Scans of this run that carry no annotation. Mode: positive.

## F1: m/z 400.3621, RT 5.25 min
172.1505 (int. 1000) 382.3493 (int. 944) 383.3507 (int. 318) 282.9992 (int. 192) 328.9651 (int. 184)
344.9983 (int. 184) 131.0879 (int. 177) 332.9655 (int. 177) 173.1545 (int. 175) 190.1616 (int. 165)

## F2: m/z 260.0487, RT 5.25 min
225.0423 (int. 1000) 207.0295 (int. 735) 191.0003 (int. 477) 188.9714 (int. 410) 200.9276 (int. 399)
114.9566 (int. 325) 231.9332 (int. 318) 192.0011 (int. 272) 227.0268 (int. 272) 151.0218 (int. 269)

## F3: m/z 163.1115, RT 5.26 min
107.0503 (int. 1000) 132.9608 (int. 772) 108.0628 (int. 594) 133.9770 (int. 535) 99.0644 (int. 495)
115.0491 (int. 456) 99.9729 (int. 446) 114.9532 (int. 436) 119.0524 (int. 416) 116.9917 (int. 396)

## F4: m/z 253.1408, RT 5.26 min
191.0077 (int. 1000) 236.9412 (int. 828) 225.0426 (int. 798) 198.9341 (int. 788) 234.9466 (int. 788)
216.9306 (int. 636) 170.9608 (int. 586) 179.0276 (int. 586) 110.9760 (int. 565) 137.0881 (int. 556)

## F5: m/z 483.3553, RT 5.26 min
225.0416 (int. 1000) 226.0413 (int. 369) 263.0557 (int. 235) 223.0652 (int. 204) 260.0875 (int. 187)
285.0175 (int. 187) 155.1100 (int. 176) 127.0716 (int. 173) 297.0343 (int. 170) 300.0750 (int. 170)

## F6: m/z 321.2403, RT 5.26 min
225.0444 (int. 1000) 209.0137 (int. 819) 249.0083 (int. 750) 265.0299 (int. 707) 266.9515 (int. 629)
283.0375 (int. 612) 297.0281 (int. 604) 262.9934 (int. 561) 302.9822 (int. 561) 229.9690 (int. 552)

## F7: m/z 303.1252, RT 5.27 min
172.1529 (int. 1000) 219.0504 (int. 990) 177.0722 (int. 849) 167.0540 (int. 687) 285.0098 (int. 657)
250.9700 (int. 646) 189.9923 (int. 596) 149.0424 (int. 586) 244.0210 (int. 586) 196.1144 (int. 576)

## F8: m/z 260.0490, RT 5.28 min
225.0418 (int. 1000) 227.0222 (int. 590) 207.0334 (int. 422) 209.0128 (int. 399) 226.0462 (int. 390)
192.0040 (int. 339) 148.9957 (int. 298) 190.9989 (int. 294) 206.9825 (int. 282) 168.9847 (int. 265)

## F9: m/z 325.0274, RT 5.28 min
132.9638 (int. 1000) 148.9923 (int. 795) 297.0345 (int. 788) 150.9778 (int. 768) 280.9945 (int. 715)
188.9694 (int. 695) 267.0141 (int. 662) 209.0091 (int. 589) 301.0429 (int. 589) 317.0234 (int. 569)

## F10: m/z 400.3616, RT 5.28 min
382.3492 (int. 1000) 172.1525 (int. 855) 173.1508 (int. 407) 146.0990 (int. 327) 383.3584 (int. 286)
310.9495 (int. 237) 297.0223 (int. 234) 226.0387 (int. 231) 270.9771 (int. 211) 315.0493 (int. 208)

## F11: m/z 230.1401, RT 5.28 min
133.0485 (int. 1000) 149.0455 (int. 835) 153.0195 (int. 306) 216.9717 (int. 265) 168.0922 (int. 251)
207.9927 (int. 251) 150.0461 (int. 242) 168.0684 (int. 237) 190.0060 (int. 233) 227.9651 (int. 233)

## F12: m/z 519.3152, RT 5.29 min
447.2877 (int. 1000) 448.2908 (int. 614) 519.3162 (int. 544) 301.0263 (int. 228) 449.2806 (int. 221)
148.9928 (int. 201) 232.9335 (int. 201) 206.1471 (int. 188) 245.2650 (int. 188) 296.9075 (int. 188)

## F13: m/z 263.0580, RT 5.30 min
209.0115 (int. 1000) 225.0439 (int. 654) 211.0265 (int. 555) 210.0123 (int. 545) 226.0450 (int. 492)
227.0243 (int. 477) 132.9670 (int. 386) 190.9990 (int. 383) 167.0570 (int. 368) 206.9862 (int. 352)

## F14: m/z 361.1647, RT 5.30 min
228.9998 (int. 1000) 275.0899 (int. 848) 252.9865 (int. 652) 188.1358 (int. 641) 123.0404 (int. 620)
267.0406 (int. 620) 247.0120 (int. 609) 263.0400 (int. 609) 203.0781 (int. 598) 205.0096 (int. 576)

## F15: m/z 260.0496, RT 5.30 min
225.0430 (int. 1000) 207.0323 (int. 752) 209.0105 (int. 678) 190.9985 (int. 584) 227.0293 (int. 428)
227.0328 (int. 423) 130.9809 (int. 291) 132.9637 (int. 271) 226.0458 (int. 239) 133.0117 (int. 214)

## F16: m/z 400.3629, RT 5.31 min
382.3467 (int. 1000) 172.1503 (int. 960) 383.3492 (int. 372) 400.3572 (int. 369) 103.0594 (int. 299)
308.9640 (int. 287) 146.1016 (int. 268) 225.0383 (int. 265) 344.9870 (int. 265) 191.1561 (int. 256)

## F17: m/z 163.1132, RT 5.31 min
107.0499 (int. 1000) 108.0525 (int. 504) 150.9804 (int. 504) 132.9616 (int. 444) 142.9403 (int. 410)
52.9199 (int. 376) 119.0459 (int. 367) 122.0323 (int. 333) 152.9580 (int. 316) 114.9499 (int. 308)

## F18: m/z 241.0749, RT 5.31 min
191.0059 (int. 1000) 224.1176 (int. 1000) 208.9591 (int. 983) 152.9924 (int. 948) 185.1260 (int. 948)
128.0620 (int. 896) 183.0863 (int. 879) 206.9845 (int. 879) 209.0069 (int. 879) 114.9681 (int. 862)

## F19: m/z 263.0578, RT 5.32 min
225.0406 (int. 1000) 211.0251 (int. 954) 227.0193 (int. 825) 209.0134 (int. 719) 226.0456 (int. 583)
193.0163 (int. 523) 207.0327 (int. 464) 191.0010 (int. 387) 167.0054 (int. 328) 151.0209 (int. 324)

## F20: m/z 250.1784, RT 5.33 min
121.0277 (int. 1000) 209.0151 (int. 579) 246.9619 (int. 531) 86.8663 (int. 435) 103.0499 (int. 421)
115.1045 (int. 421) 225.0464 (int. 407) 208.9400 (int. 400) 138.0582 (int. 386) 164.0665 (int. 386)

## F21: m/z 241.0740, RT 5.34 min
225.0475 (int. 1000) 190.9464 (int. 487) 181.9714 (int. 467) 196.9868 (int. 453) 158.0258 (int. 393)
115.0000 (int. 380) 204.0852 (int. 373) 208.9689 (int. 373) 153.9975 (int. 360) 188.9665 (int. 360)

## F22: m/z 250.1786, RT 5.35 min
121.0285 (int. 1000) 149.0591 (int. 634) 150.0683 (int. 293) 160.9108 (int. 216) 216.9428 (int. 206)
178.9689 (int. 199) 193.1737 (int. 199) 126.9752 (int. 185) 190.9608 (int. 185) 229.0079 (int. 185)

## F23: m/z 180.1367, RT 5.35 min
114.9514 (int. 1000) 132.9608 (int. 670) 168.9798 (int. 523) 150.9717 (int. 417) 151.0251 (int. 337)
148.9934 (int. 274) 169.0319 (int. 274) 174.9142 (int. 267) 133.0148 (int. 263) 168.9829 (int. 253)

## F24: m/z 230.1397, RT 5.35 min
149.0462 (int. 1000) 167.0566 (int. 925) 133.0523 (int. 541) 150.0417 (int. 233) 121.0331 (int. 219)
164.9872 (int. 201) 132.0802 (int. 197) 90.9380 (int. 186) 100.9354 (int. 186) 167.0033 (int. 186)

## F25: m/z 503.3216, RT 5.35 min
503.3203 (int. 1000) 402.9609 (int. 224) 263.0537 (int. 108) 348.6701 (int. 97) 400.0194 (int. 96)
349.6956 (int. 89) 356.3419 (int. 89) 405.2262 (int. 86) 307.9341 (int. 85) 89.0105 (int. 83)

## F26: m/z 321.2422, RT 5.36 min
283.0367 (int. 1000) 131.0334 (int. 605) 260.9634 (int. 562) 281.0269 (int. 562) 170.9346 (int. 535)
200.1052 (int. 526) 165.0178 (int. 491) 210.9538 (int. 491) 227.0382 (int. 491) 192.0808 (int. 465)

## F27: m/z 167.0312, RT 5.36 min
133.0155 (int. 1000) 152.0199 (int. 723) 148.9951 (int. 513) 151.0255 (int. 454) 115.0064 (int. 395)
133.0624 (int. 395) 133.0307 (int. 370) 116.0022 (int. 328) 132.9569 (int. 319) 134.0114 (int. 311)

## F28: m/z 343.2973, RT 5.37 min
240.2310 (int. 1000) 241.2349 (int. 145) 268.9754 (int. 114) 183.1763 (int. 111) 254.9668 (int. 75)
95.0861 (int. 69) 206.9889 (int. 44) 184.1764 (int. 40) 242.2400 (int. 40) 267.0016 (int. 38)

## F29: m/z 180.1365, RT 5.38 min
114.9511 (int. 1000) 132.9641 (int. 762) 168.9853 (int. 444) 158.9251 (int. 384) 130.9789 (int. 377)
99.9331 (int. 344) 134.0091 (int. 344) 150.9762 (int. 344) 151.0213 (int. 338) 121.0327 (int. 331)

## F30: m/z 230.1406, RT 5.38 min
149.0453 (int. 1000) 133.0499 (int. 636) 150.0495 (int. 240) 167.0562 (int. 213) 209.1355 (int. 167)
203.9745 (int. 162) 133.0074 (int. 154) 164.9285 (int. 154) 190.9389 (int. 143) 165.0536 (int. 137)

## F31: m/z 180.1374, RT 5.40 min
132.9631 (int. 1000) 159.0248 (int. 528) 131.9204 (int. 464) 99.9264 (int. 440) 116.9637 (int. 424)
133.0142 (int. 408) 133.9628 (int. 400) 110.0333 (int. 392) 132.9020 (int. 392) 177.9278 (int. 376)

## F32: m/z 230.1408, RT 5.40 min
149.0437 (int. 1000) 133.0494 (int. 517) 167.0591 (int. 209) 167.0921 (int. 125) 202.1187 (int. 123)
150.9725 (int. 119) 200.9529 (int. 115) 131.0608 (int. 111) 154.9243 (int. 111) 100.9994 (int. 109)

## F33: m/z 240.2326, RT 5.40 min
199.1193 (int. 1000) 169.0635 (int. 982) 210.0654 (int. 982) 119.0242 (int. 965) 168.0870 (int. 947)
132.0461 (int. 912) 165.0244 (int. 895) 216.1260 (int. 895) 151.0217 (int. 877) 132.9547 (int. 860)

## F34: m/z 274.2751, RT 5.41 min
274.2721 (int. 1000) 234.9487 (int. 627) 193.0163 (int. 587) 100.0763 (int. 437) 151.0410 (int. 437)
195.9390 (int. 437) 225.0576 (int. 428) 208.9631 (int. 421) 230.9319 (int. 421) 169.9172 (int. 413)

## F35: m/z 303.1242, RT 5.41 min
240.2318 (int. 1000) 172.1493 (int. 486) 102.0793 (int. 351) 241.2357 (int. 337) 135.0280 (int. 316)
230.9742 (int. 302) 266.9984 (int. 259) 183.1759 (int. 245) 153.9655 (int. 206) 211.9400 (int. 199)

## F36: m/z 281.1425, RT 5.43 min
223.0650 (int. 1000) 225.0817 (int. 719) 207.0673 (int. 681) 153.0170 (int. 443) 225.0474 (int. 384)
168.9905 (int. 346) 240.1106 (int. 341) 209.0507 (int. 303) 110.9843 (int. 297) 132.9662 (int. 297)

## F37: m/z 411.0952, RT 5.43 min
409.2392 (int. 1000) 97.9887 (int. 646) 225.0175 (int. 635) 140.1408 (int. 625) 280.1530 (int. 615)
343.9893 (int. 604) 216.0880 (int. 583) 267.0076 (int. 583) 407.1421 (int. 583) 221.0856 (int. 542)

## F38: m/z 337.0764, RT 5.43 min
172.1503 (int. 1000) 261.9925 (int. 403) 107.0997 (int. 396) 148.1170 (int. 396) 227.0270 (int. 383)
178.0605 (int. 357) 186.0606 (int. 357) 183.1375 (int. 344) 168.9202 (int. 338) 203.1802 (int. 338)

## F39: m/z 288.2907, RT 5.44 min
237.1028 (int. 1000) 219.0902 (int. 530) 288.2901 (int. 411) 110.9809 (int. 368) 250.8835 (int. 319)
160.0244 (int. 313) 162.9709 (int. 308) 284.9931 (int. 308) 151.0263 (int. 286) 219.9902 (int. 286)

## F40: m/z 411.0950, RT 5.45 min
219.0907 (int. 1000) 183.0688 (int. 504) 237.0991 (int. 448) 201.0793 (int. 440) 255.1020 (int. 373)
268.9683 (int. 278) 172.0858 (int. 250) 183.9106 (int. 250) 135.0447 (int. 246) 260.1131 (int. 238)

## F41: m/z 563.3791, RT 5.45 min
563.3741 (int. 1000) 315.0419 (int. 125) 219.0889 (int. 100) 561.3217 (int. 84) 482.1325 (int. 75)
262.2147 (int. 67) 399.1449 (int. 67) 201.1447 (int. 64) 120.8316 (int. 63) 271.9994 (int. 62)

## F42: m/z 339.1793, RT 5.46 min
268.9761 (int. 1000) 270.9875 (int. 774) 252.9853 (int. 707) 266.9982 (int. 428) 192.9794 (int. 375)
254.9642 (int. 375) 299.1090 (int. 365) 283.0301 (int. 361) 285.0110 (int. 351) 190.0061 (int. 346)

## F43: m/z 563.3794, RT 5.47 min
563.3762 (int. 1000) 297.0332 (int. 83) 315.0233 (int. 61) 435.0194 (int. 51) 219.0902 (int. 50)
273.0944 (int. 49) 265.1498 (int. 46) 561.3456 (int. 44) 284.0038 (int. 41) 380.0333 (int. 41)

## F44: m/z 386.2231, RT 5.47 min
237.1024 (int. 1000) 219.0907 (int. 484) 201.0771 (int. 466) 183.0674 (int. 375) 225.0421 (int. 295)
220.0936 (int. 210) 238.1024 (int. 198) 260.1132 (int. 172) 299.0659 (int. 156) 240.0640 (int. 154)

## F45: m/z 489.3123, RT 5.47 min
237.0979 (int. 1000) 219.0891 (int. 729) 183.0684 (int. 412) 201.0792 (int. 356) 363.2002 (int. 218)
364.2154 (int. 216) 220.0875 (int. 179) 237.1355 (int. 165) 238.0970 (int. 140) 374.8491 (int. 140)

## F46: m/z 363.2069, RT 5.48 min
219.0902 (int. 1000) 237.1033 (int. 543) 201.0807 (int. 520) 183.0662 (int. 496) 278.1764 (int. 242)
200.8346 (int. 230) 361.2528 (int. 227) 332.8804 (int. 223) 193.1546 (int. 219) 243.0406 (int. 219)

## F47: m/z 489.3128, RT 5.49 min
237.1001 (int. 1000) 201.0766 (int. 700) 219.0897 (int. 667) 183.0648 (int. 434) 363.2052 (int. 341)
202.0815 (int. 205) 255.1082 (int. 172) 238.1080 (int. 143) 155.9208 (int. 128) 238.0359 (int. 122)

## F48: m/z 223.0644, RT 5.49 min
209.0136 (int. 1000) 191.0004 (int. 827) 207.0303 (int. 544) 191.9973 (int. 272) 196.9762 (int. 227)
210.0131 (int. 212) 189.0201 (int. 200) 133.0145 (int. 196) 169.0334 (int. 186) 151.0289 (int. 183)

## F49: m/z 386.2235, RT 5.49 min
201.0780 (int. 1000) 219.0891 (int. 771) 237.1024 (int. 677) 225.0409 (int. 289) 183.0677 (int. 196)
363.2007 (int. 168) 260.1183 (int. 144) 255.1057 (int. 130) 235.0627 (int. 115) 202.0840 (int. 105)

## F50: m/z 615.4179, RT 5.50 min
219.0894 (int. 1000) 237.1002 (int. 610) 363.2053 (int. 573) 201.0783 (int. 449) 183.0682 (int. 358)
327.1838 (int. 254) 345.1924 (int. 232) 220.0966 (int. 142) 239.1021 (int. 110) 364.2088 (int. 105)

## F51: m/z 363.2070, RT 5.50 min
219.0923 (int. 1000) 183.0694 (int. 778) 237.1022 (int. 767) 227.0683 (int. 605) 319.0025 (int. 443)
201.0830 (int. 431) 226.0477 (int. 383) 228.1543 (int. 377) 145.1156 (int. 359) 149.1190 (int. 335)

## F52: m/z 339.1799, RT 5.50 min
268.9782 (int. 1000) 270.9949 (int. 742) 252.9859 (int. 647) 254.9627 (int. 647) 267.0029 (int. 631)
237.0975 (int. 553) 255.9681 (int. 541) 210.9858 (int. 488) 271.9922 (int. 451) 240.9455 (int. 410)

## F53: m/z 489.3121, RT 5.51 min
237.1015 (int. 1000) 201.0792 (int. 631) 219.0906 (int. 576) 183.0689 (int. 551) 363.1989 (int. 229)
184.0767 (int. 205) 220.0859 (int. 174) 364.2076 (int. 146) 255.1184 (int. 121) 341.1995 (int. 121)

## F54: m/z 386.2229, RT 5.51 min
237.1006 (int. 1000) 219.0889 (int. 959) 201.0799 (int. 713) 225.0432 (int. 524) 183.0685 (int. 453)
220.0949 (int. 250) 248.9824 (int. 196) 258.0821 (int. 185) 184.0751 (int. 177) 260.1132 (int. 172)

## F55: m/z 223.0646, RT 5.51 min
190.9994 (int. 1000) 207.0293 (int. 950) 209.0119 (int. 725) 151.0254 (int. 484) 196.9757 (int. 442)
104.9825 (int. 329) 133.0138 (int. 302) 164.9794 (int. 298) 211.0113 (int. 267) 207.0537 (int. 252)

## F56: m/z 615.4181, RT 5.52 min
219.0898 (int. 1000) 237.0999 (int. 679) 201.0781 (int. 516) 363.2043 (int. 488) 183.0689 (int. 389)
345.1935 (int. 380) 364.2066 (int. 308) 238.1060 (int. 136) 184.0773 (int. 130) 381.2209 (int. 126)

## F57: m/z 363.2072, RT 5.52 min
237.0986 (int. 1000) 219.0903 (int. 887) 183.0724 (int. 675) 201.0788 (int. 498) 219.1172 (int. 446)
238.1011 (int. 316) 200.1559 (int. 286) 158.1609 (int. 255) 220.0913 (int. 255) 256.0180 (int. 251)

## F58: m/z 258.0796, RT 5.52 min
219.0898 (int. 1000) 183.0704 (int. 536) 201.0790 (int. 414) 237.0946 (int. 387) 209.0033 (int. 338)
225.0324 (int. 279) 136.8740 (int. 275) 160.0067 (int. 266) 103.1024 (int. 248) 238.0993 (int. 243)

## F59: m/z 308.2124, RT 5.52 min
201.0775 (int. 1000) 219.0896 (int. 410) 183.0641 (int. 377) 148.9970 (int. 348) 283.1162 (int. 295)
248.0318 (int. 271) 223.0443 (int. 266) 237.0984 (int. 266) 146.1113 (int. 242) 226.0447 (int. 234)

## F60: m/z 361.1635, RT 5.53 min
219.0900 (int. 1000) 201.0817 (int. 793) 237.0956 (int. 549) 248.0084 (int. 389) 228.9976 (int. 363)
171.9815 (int. 342) 209.9964 (int. 321) 180.9965 (int. 290) 183.0714 (int. 290) 162.9175 (int. 285)

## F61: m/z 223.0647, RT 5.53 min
209.0125 (int. 1000) 207.0343 (int. 469) 191.0009 (int. 385) 201.0748 (int. 238) 151.0239 (int. 220)
208.0366 (int. 203) 198.9931 (int. 188) 118.9994 (int. 179) 210.0106 (int. 175) 195.0094 (int. 166)

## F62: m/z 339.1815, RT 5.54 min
149.0241 (int. 1000) 270.9940 (int. 774) 268.9785 (int. 486) 254.9620 (int. 461) 252.9837 (int. 399)
167.0347 (int. 309) 192.9772 (int. 248) 139.0367 (int. 244) 250.9635 (int. 236) 228.9975 (int. 228)

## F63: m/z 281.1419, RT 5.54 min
223.0621 (int. 1000) 225.0423 (int. 708) 149.0433 (int. 617) 211.0253 (int. 531) 207.0706 (int. 479)
151.0251 (int. 421) 207.0304 (int. 416) 128.9802 (int. 344) 141.0029 (int. 340) 133.0167 (int. 330)

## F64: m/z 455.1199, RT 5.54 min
432.9937 (int. 1000) 172.1510 (int. 581) 207.1133 (int. 571) 334.1986 (int. 571) 202.1358 (int. 552)
311.9779 (int. 552) 362.3469 (int. 552) 337.1896 (int. 543) 388.2485 (int. 543) 96.0557 (int. 514)

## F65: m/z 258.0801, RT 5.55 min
237.0994 (int. 1000) 226.9785 (int. 446) 219.0891 (int. 411) 251.1073 (int. 343) 209.0149 (int. 326)
137.1184 (int. 309) 181.9689 (int. 309) 224.0369 (int. 303) 52.9778 (int. 297) 106.0098 (int. 297)

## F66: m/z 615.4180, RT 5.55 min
237.1063 (int. 1000) 277.1391 (int. 529) 453.0525 (int. 484) 219.0929 (int. 458) 613.2704 (int. 414)
613.0095 (int. 388) 330.0060 (int. 376) 183.0713 (int. 357) 338.0373 (int. 357) 343.1212 (int. 357)

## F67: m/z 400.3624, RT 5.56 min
382.3474 (int. 1000) 172.1511 (int. 900) 296.2945 (int. 392) 383.3512 (int. 259) 130.1045 (int. 209)
270.2869 (int. 161) 173.1525 (int. 158) 283.2619 (int. 137) 190.1551 (int. 135) 400.3575 (int. 135)

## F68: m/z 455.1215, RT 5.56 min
172.1536 (int. 1000) 190.0718 (int. 477) 181.0018 (int. 431) 293.2017 (int. 431) 431.1584 (int. 431)
313.0992 (int. 423) 224.0641 (int. 415) 237.1159 (int. 415) 184.0131 (int. 408) 229.0653 (int. 408)

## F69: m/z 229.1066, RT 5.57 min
149.0452 (int. 1000) 167.0561 (int. 513) 123.8999 (int. 175) 222.0980 (int. 170) 192.9857 (int. 162)
114.1487 (int. 160) 134.0563 (int. 157) 168.0561 (int. 157) 99.9570 (int. 154) 133.1015 (int. 152)

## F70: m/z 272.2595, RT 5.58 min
272.2601 (int. 1000) 229.0049 (int. 365) 104.0746 (int. 300) 205.0567 (int. 280) 189.0204 (int. 192)
246.0800 (int. 186) 172.0543 (int. 182) 223.0586 (int. 182) 112.9177 (int. 179) 105.0770 (int. 176)

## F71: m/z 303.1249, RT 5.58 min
172.1509 (int. 1000) 268.9815 (int. 682) 237.0920 (int. 520) 268.9710 (int. 468) 285.0070 (int. 416)
219.0930 (int. 358) 224.1264 (int. 330) 133.0945 (int. 318) 177.0509 (int. 318) 248.9815 (int. 318)

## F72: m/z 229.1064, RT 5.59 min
149.0443 (int. 1000) 150.0460 (int. 500) 167.0541 (int. 345) 133.0504 (int. 270) 192.9771 (int. 226)
151.0377 (int. 177) 169.0506 (int. 161) 134.0513 (int. 142) 148.9878 (int. 130) 104.1285 (int. 126)

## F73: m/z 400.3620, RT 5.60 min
382.3487 (int. 1000) 383.3520 (int. 664) 172.1512 (int. 570) 296.2955 (int. 323) 173.1518 (int. 295)
148.1124 (int. 291) 400.3613 (int. 248) 121.0691 (int. 226) 174.1483 (int. 222) 384.3526 (int. 185)

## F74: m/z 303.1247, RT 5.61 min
172.1491 (int. 1000) 268.9742 (int. 577) 250.9670 (int. 475) 237.0984 (int. 408) 255.0865 (int. 408)
269.9678 (int. 367) 178.9610 (int. 326) 285.0106 (int. 326) 166.0232 (int. 322) 286.8993 (int. 311)

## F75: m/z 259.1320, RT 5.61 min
158.9344 (int. 1000) 131.0243 (int. 947) 236.9490 (int. 947) 120.0829 (int. 829) 201.9575 (int. 750)
130.9879 (int. 710) 174.9195 (int. 697) 225.0345 (int. 697) 241.0110 (int. 697) 256.8839 (int. 684)

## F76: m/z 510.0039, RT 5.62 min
363.1237 (int. 1000) 173.0338 (int. 711) 430.0563 (int. 711) 171.0828 (int. 689) 214.8416 (int. 656)
253.1339 (int. 622) 478.2497 (int. 622) 241.0171 (int. 611) 369.9944 (int. 611) 350.9499 (int. 600)

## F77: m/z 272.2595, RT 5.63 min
272.2581 (int. 1000) 100.0754 (int. 573) 104.0678 (int. 573) 201.0937 (int. 487) 202.1214 (int. 433)
207.0072 (int. 413) 242.1761 (int. 393) 107.0873 (int. 380) 237.1279 (int. 373) 198.9957 (int. 367)

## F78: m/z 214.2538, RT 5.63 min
214.2527 (int. 1000) 150.9700 (int. 279) 98.9812 (int. 265) 132.9638 (int. 255) 192.9692 (int. 255)
163.9188 (int. 250) 57.9534 (int. 235) 171.0925 (int. 235) 176.9662 (int. 230) 180.1253 (int. 225)

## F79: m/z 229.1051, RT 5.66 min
149.0461 (int. 1000) 133.0511 (int. 544) 167.0538 (int. 345) 151.0246 (int. 184) 140.9870 (int. 122)
152.8891 (int. 114) 122.0542 (int. 111) 157.0400 (int. 103) 116.0622 (int. 102) 168.0870 (int. 102)

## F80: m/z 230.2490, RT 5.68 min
149.0454 (int. 1000) 133.0498 (int. 517) 167.0548 (int. 323) 228.2685 (int. 263) 135.0446 (int. 179)
169.0551 (int. 164) 119.0502 (int. 162) 212.2382 (int. 129) 121.0611 (int. 125) 98.9793 (int. 119)

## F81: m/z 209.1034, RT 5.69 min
151.0240 (int. 1000) 137.0089 (int. 562) 149.0475 (int. 541) 158.0758 (int. 425) 135.0816 (int. 397)
122.9543 (int. 390) 119.0025 (int. 363) 115.0107 (int. 349) 120.0241 (int. 343) 152.0258 (int. 329)

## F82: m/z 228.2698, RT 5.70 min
149.0429 (int. 1000) 167.0540 (int. 490) 133.0493 (int. 369) 210.9931 (int. 245) 139.0272 (int. 178)
171.1425 (int. 172) 133.0694 (int. 164) 149.1627 (int. 154) 180.8199 (int. 154) 184.1101 (int. 154)

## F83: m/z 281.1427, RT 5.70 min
223.0634 (int. 1000) 207.0673 (int. 734) 227.0177 (int. 619) 224.0588 (int. 468) 149.0438 (int. 417)
151.0264 (int. 410) 208.0729 (int. 378) 225.0618 (int. 363) 167.0486 (int. 338) 211.0246 (int. 309)

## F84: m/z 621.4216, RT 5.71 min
621.4189 (int. 1000) 418.1406 (int. 66) 422.3473 (int. 66) 409.1523 (int. 63) 220.1140 (int. 61)
312.0689 (int. 55) 317.1441 (int. 55) 149.0049 (int. 54) 255.0040 (int. 53) 261.0439 (int. 53)

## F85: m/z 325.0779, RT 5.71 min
252.9852 (int. 1000) 270.9904 (int. 757) 229.0014 (int. 424) 208.9860 (int. 378) 153.1031 (int. 350)
199.9984 (int. 339) 207.0445 (int. 339) 158.1534 (int. 333) 279.0923 (int. 328) 195.9912 (int. 322)

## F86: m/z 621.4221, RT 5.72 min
621.4164 (int. 1000) 619.4407 (int. 73) 477.0074 (int. 65) 311.0864 (int. 50) 357.2551 (int. 50)
326.9546 (int. 49) 414.3033 (int. 48) 230.9713 (int. 46) 168.0021 (int. 45) 231.0045 (int. 44)

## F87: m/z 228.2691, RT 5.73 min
149.0451 (int. 1000) 167.0534 (int. 690) 133.0492 (int. 386) 151.0274 (int. 216) 228.2663 (int. 206)
154.9491 (int. 165) 118.9462 (int. 160) 103.0532 (int. 157) 166.8417 (int. 150) 190.9803 (int. 150)

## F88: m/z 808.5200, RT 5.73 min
409.1635 (int. 1000) 409.2177 (int. 298) 410.1567 (int. 252) 626.0258 (int. 189) 410.3203 (int. 183)
567.9794 (int. 172) 425.2540 (int. 163) 179.0623 (int. 160) 419.3575 (int. 158) 724.4435 (int. 152)

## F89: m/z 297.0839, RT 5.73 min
283.0306 (int. 1000) 265.0256 (int. 891) 248.9821 (int. 752) 130.9904 (int. 693) 188.9742 (int. 683)
225.0390 (int. 624) 284.0300 (int. 624) 259.0976 (int. 594) 99.0842 (int. 584) 123.0426 (int. 584)

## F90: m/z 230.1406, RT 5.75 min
149.0446 (int. 1000) 167.0551 (int. 613) 133.0493 (int. 516) 150.0468 (int. 203) 131.0322 (int. 164)
193.9818 (int. 146) 151.0414 (int. 136) 102.0935 (int. 131) 168.0545 (int. 110) 191.9929 (int. 105)

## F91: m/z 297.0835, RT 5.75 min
266.9985 (int. 1000) 248.9928 (int. 690) 191.0106 (int. 485) 209.0056 (int. 450) 225.0384 (int. 375)
121.8326 (int. 320) 227.0175 (int. 315) 137.0928 (int. 285) 151.0191 (int. 280) 246.0506 (int. 280)

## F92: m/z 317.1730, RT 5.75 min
225.0462 (int. 1000) 191.0004 (int. 838) 207.0447 (int. 672) 209.0144 (int. 545) 131.0872 (int. 510)
267.0066 (int. 389) 180.1335 (int. 338) 290.0371 (int. 333) 169.0165 (int. 278) 248.0759 (int. 278)

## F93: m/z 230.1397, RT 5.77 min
149.0447 (int. 1000) 133.0500 (int. 258) 167.0552 (int. 175) 134.0494 (int. 107) 135.0324 (int. 88)
150.0475 (int. 66) 209.0034 (int. 63) 154.0321 (int. 62) 132.9636 (int. 61) 191.9350 (int. 57)

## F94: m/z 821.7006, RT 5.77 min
422.3427 (int. 1000) 423.3375 (int. 472) 424.3477 (int. 179) 421.2138 (int. 156) 422.2366 (int. 132)
397.0546 (int. 128) 544.1189 (int. 122) 276.8679 (int. 120) 520.0176 (int. 115) 618.9166 (int. 111)

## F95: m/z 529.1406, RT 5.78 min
172.1522 (int. 1000) 270.3196 (int. 255) 399.1216 (int. 255) 216.1202 (int. 247) 265.0850 (int. 247)
510.9793 (int. 238) 197.0456 (int. 234) 382.9538 (int. 234) 300.1473 (int. 229) 301.1334 (int. 229)

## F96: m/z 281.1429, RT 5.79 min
207.0695 (int. 1000) 223.0628 (int. 794) 193.0125 (int. 520) 211.0225 (int. 483) 209.0146 (int. 480)
227.0239 (int. 417) 224.0601 (int. 368) 225.0585 (int. 318) 208.0765 (int. 265) 151.0223 (int. 255)

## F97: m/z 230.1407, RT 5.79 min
149.0435 (int. 1000) 167.0560 (int. 675) 133.0502 (int. 512) 168.0519 (int. 180) 151.0393 (int. 164)
150.0463 (int. 130) 149.0195 (int. 114) 190.9582 (int. 107) 123.1507 (int. 106) 212.2411 (int. 100)

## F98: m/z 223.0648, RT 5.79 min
209.0103 (int. 1000) 190.9990 (int. 861) 207.0358 (int. 682) 196.9738 (int. 562) 192.0037 (int. 393)
101.9548 (int. 343) 126.0851 (int. 289) 164.9694 (int. 284) 218.9561 (int. 284) 152.9629 (int. 279)

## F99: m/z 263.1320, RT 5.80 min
227.0246 (int. 1000) 193.0095 (int. 782) 211.0284 (int. 681) 225.0513 (int. 426) 133.0121 (int. 367)
209.0108 (int. 351) 190.9951 (int. 346) 210.0132 (int. 340) 137.9649 (int. 314) 197.0483 (int. 314)

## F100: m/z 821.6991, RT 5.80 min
422.3397 (int. 1000) 423.3443 (int. 261) 144.0802 (int. 100) 321.1475 (int. 85) 499.1373 (int. 84)
674.9926 (int. 82) 528.2160 (int. 80) 634.6922 (int. 80) 720.9418 (int. 80) 183.7839 (int. 78)

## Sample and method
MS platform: maXis
Run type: blank
Title: ICBG Stuffs Upload
Keywords: proteomics
